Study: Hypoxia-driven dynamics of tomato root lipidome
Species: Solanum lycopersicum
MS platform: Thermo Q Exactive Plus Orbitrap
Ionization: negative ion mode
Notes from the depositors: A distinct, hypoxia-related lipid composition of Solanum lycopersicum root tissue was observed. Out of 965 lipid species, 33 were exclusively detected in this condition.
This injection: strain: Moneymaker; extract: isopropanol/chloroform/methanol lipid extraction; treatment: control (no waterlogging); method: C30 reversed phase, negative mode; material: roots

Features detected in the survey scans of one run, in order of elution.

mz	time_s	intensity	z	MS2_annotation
132.922	580	2.7e6	-
116.920	581	8.5e5	-
738.508	582	1.7e6	1	C41H74NO8P [M-H]-
132.922	583	3.0e6	1
258.901	583	9.4e5	-
134.893	583	5.9e5	-
117.935	584	5.6e5	-
734.477	592	5.8e6	1	PE 36:6, C41H70NO8P [M-H]-
116.920	592	9.0e5	-
355.322	593	8.8e5	1
117.935	596	6.9e5	-
132.922	598	3.7e6	-
212.910	598	1.4e6	-
145.922	602	1.1e6	-
767.487	602	6.3e5	1	PG 36:5, C42H73O10P [M-H]-
116.920	603	9.0e5	-
132.922	604	3.5e6	-
100.932	606	2.3e6	-
115.919	607	1.1e7	-
144.922	607	9.3e6	1
116.927	607	5.4e6	-
132.922	607	3.6e6	1
116.919	607	1.2e6	-
117.935	607	6.9e5	-
798.529	608	5.7e5	1
158.974	612	1.0e7	1
159.975	612	1.2e6	1
117.927	612	6.4e5	-
117.935	615	7.0e5	-
116.920	616	1.0e6	-
824.545	633	1.4e7	1	PC 36:5, C44H78NO8P [M+HCOO]-
786.529	633	6.0e5	1
819.527	636	4.1e6	1
831.503	637	5.9e6	1
857.518	637	1.2e6	1
877.215	638	7.9e5	1
132.922	639	1.5e6	-
100.932	640	1.0e6	-
132.922	641	2.0e6	-
693.450	642	7.9e5	1
116.919	643	6.7e5	-
564.403	644	1.2e6	1
808.514	645	9.9e5	1
132.922	652	1.6e6	-
736.492	658	1.5e7	1	PE 36:5, C41H72NO8P [M-H]-
116.919	662	7.5e5	-
743.487	665	2.3e6	1	PG 34:3, C40H73O10P [M-H]-
132.922	671	2.9e6	-
100.932	671	1.7e6	-
872.519	673	2.6e6	1
826.530	673	1.2e6	1
758.542	674	1.4e7	1	C41H76NO11-
712.534	674	7.5e5	1
158.974	676	1.4e7	1
845.518	676	2.0e6	1	PI 35:3, C44H79O13P [M-H]-
159.974	676	1.6e6	1
116.919	676	9.9e5	-
156.980	677	7.2e5	1
132.922	681	3.3e6	-
132.922	684	3.3e6	-
116.919	684	1.1e6	-
115.919	685	9.9e6	-
116.927	685	5.0e6	-
117.935	685	6.7e5	-
144.922	685	8.2e6	1
100.932	685	2.1e6	-
212.910	685	1.1e6	-
258.901	685	6.4e5	-
145.922	686	9.3e5	-
189.920	686	6.3e5	1
112.984	688	2.2e7	1
686.477	688	7.0e5	1
788.545	701	1.1e6	-	PC 33:2, C41H78NO8P [M+HCOO]-
826.560	701	1.6e7	1
757.503	703	9.9e5	-	PG 35:3, C41H75O10P [M-H]-
800.545	703	4.8e6	1	PC 34:3, C42H78NO8P [M+HCOO]-
833.518	705	1.2e7	1	PI 34:2, C43H79O13P [M-H]-
821.543	706	7.8e5	1
810.529	712	1.3e6	1
695.466	712	9.0e5	1	PA 36:4, C39H69O8P [M-H]-
772.558	716	1.9e6	1	C42H78NO11-
132.922	718	1.4e6	-
758.498	718	6.4e5	1	C40H73NO10P-
100.932	719	8.2e5	-
383.353	721	1.0e6	1
951.234	723	7.0e5	1
100.932	728	6.1e5	-
738.508	732	1.5e7	1	PE 36:4, C41H74NO8P [M-H]-
712.492	734	7.3e6	1	PE 34:3, C39H72NO8P [M-H]-
745.502	734	6.3e6	1
100.932	736	7.2e5	-
132.922	736	1.1e6	-
100.932	741	7.5e5	-
840.576	741	1.0e6	1
814.560	745	2.5e6	1	PC 35:3, C43H80NO8P [M+HCOO]-
847.534	747	4.6e6	1	PI 35:2, C44H81O13P [M-H]-
132.922	749	1.5e6	-
700.492	749	9.9e5	1	PE 33:2, C38H72NO8P [M-H]-
132.922	755	1.8e6	-
112.984	758	2.2e7	1
132.922	758	2.2e6	-
100.932	758	1.4e6	-
116.919	758	7.2e5	1
145.922	758	5.8e5	1
158.974	760	9.2e6	1
144.922	760	5.1e6	-
740.546	761	2.2e6	1
145.922	763	5.7e5	-
115.919	764	6.6e6	-
116.927	764	3.6e6	-
132.922	764	2.3e6	-
159.975	764	1.1e6	-
116.919	764	8.1e5	-
752.523	764	5.7e5	1	PE 37:4, C42H76NO8P [M-H]-
212.910	764	5.7e5	-
726.508	767	1.5e6	1	C40H74NO8P [M-H]-
132.922	772	7.3e5	-
759.518	778	1.2e6	-	PG 35:2, C41H77O10P [M-H]-
760.521	779	5.7e5	1
802.560	779	1.5e7	1
823.558	782	5.8e5	1
961.610	784	7.4e5	1
112.984	787	1.1e7	1
132.922	787	8.9e5	-
158.974	789	3.6e6	-
786.529	789	1.4e6	1
112.984	791	1.4e7	-
828.576	791	3.0e6	1
575.538	794	8.5e6	1
643.526	794	2.2e6	1
574.532	794	5.6e5	-
689.516	795	1.2e6	1
835.534	795	5.7e5	1	PI 34:1, C43H81O13P [M-H]-
132.922	796	1.3e6	-
671.466	797	1.4e6	1
100.932	798	7.6e5	-
714.508	812	2.3e7	1	PE 34:2, C39H74NO8P [M-H]-
721.502	812	1.5e6	1
132.922	812	1.1e6	-
100.932	812	6.4e5	-
293.176	813	1.1e6	1
187.097	813	8.3e5	1
131.034	813	5.9e5	-
132.922	816	8.4e5	-
740.524	820	1.4e6	1	PE 36:3, C41H76NO8P [M-H]-
818.582	821	8.0e5	-
816.576	822	6.0e6	1	PC 35:2, C43H82NO8P [M+HCOO]-
132.922	826	8.4e5	-
132.922	829	1.2e6	-
132.922	834	1.6e6	-
842.591	834	1.0e6	1
132.922	838	1.5e6	-
709.552	838	1.4e6	1
116.919	840	5.8e5	-
132.922	841	1.8e6	-
132.922	843	1.9e6	-
100.932	843	1.2e6	-
116.919	843	6.6e5	-
132.922	846	1.9e6	-
132.922	850	1.5e6	-
735.518	853	6.6e5	1	PG 33:0, C39H77O10P [M-H]-
728.523	856	7.7e6	1	PE 35:2, C40H76NO8P [M-H]-
740.524	859	7.6e5	-	PE 36:3, C41H76NO8P [M-H]-
132.922	864	1.7e6	-
799.558	866	7.3e5	1
132.922	871	1.3e6	-
804.576	874	2.3e6	1
116.919	880	6.8e5	-
132.922	881	2.0e6	-
433.368	885	1.7e6	1	C28H49O3-
112.984	887	2.4e7	1
830.592	887	9.2e5	1	PC 36:2, C44H84NO8P [M+HCOO]-
132.922	888	2.5e6	-
116.920	888	7.0e5	-
116.920	891	8.0e5	-
117.935	892	5.7e5	-
212.910	894	1.3e6	-
158.974	895	1.0e7	1
115.919	895	9.0e6	-
144.922	895	7.5e6	1
116.927	895	5.0e6	-
132.922	895	3.3e6	-
100.932	895	1.9e6	-
159.974	895	1.2e6	1
116.919	895	1.1e6	1
145.922	895	8.8e5	-
117.935	895	7.1e5	-
258.901	895	6.3e5	-
132.922	900	2.2e6	-
716.524	906	7.8e5	1	C39H76NO8P [M-H]-
132.922	909	9.3e5	-
830.592	910	3.4e6	1	PC 36:2, C44H84NO8P [M+HCOO]-
100.932	910	5.8e5	-
819.595	916	5.7e5	1
818.592	920	1.1e6	-
132.922	921	2.5e6	-
116.919	927	9.3e5	1
117.935	927	6.1e5	-
132.922	929	2.9e6	-
258.901	929	1.3e6	-
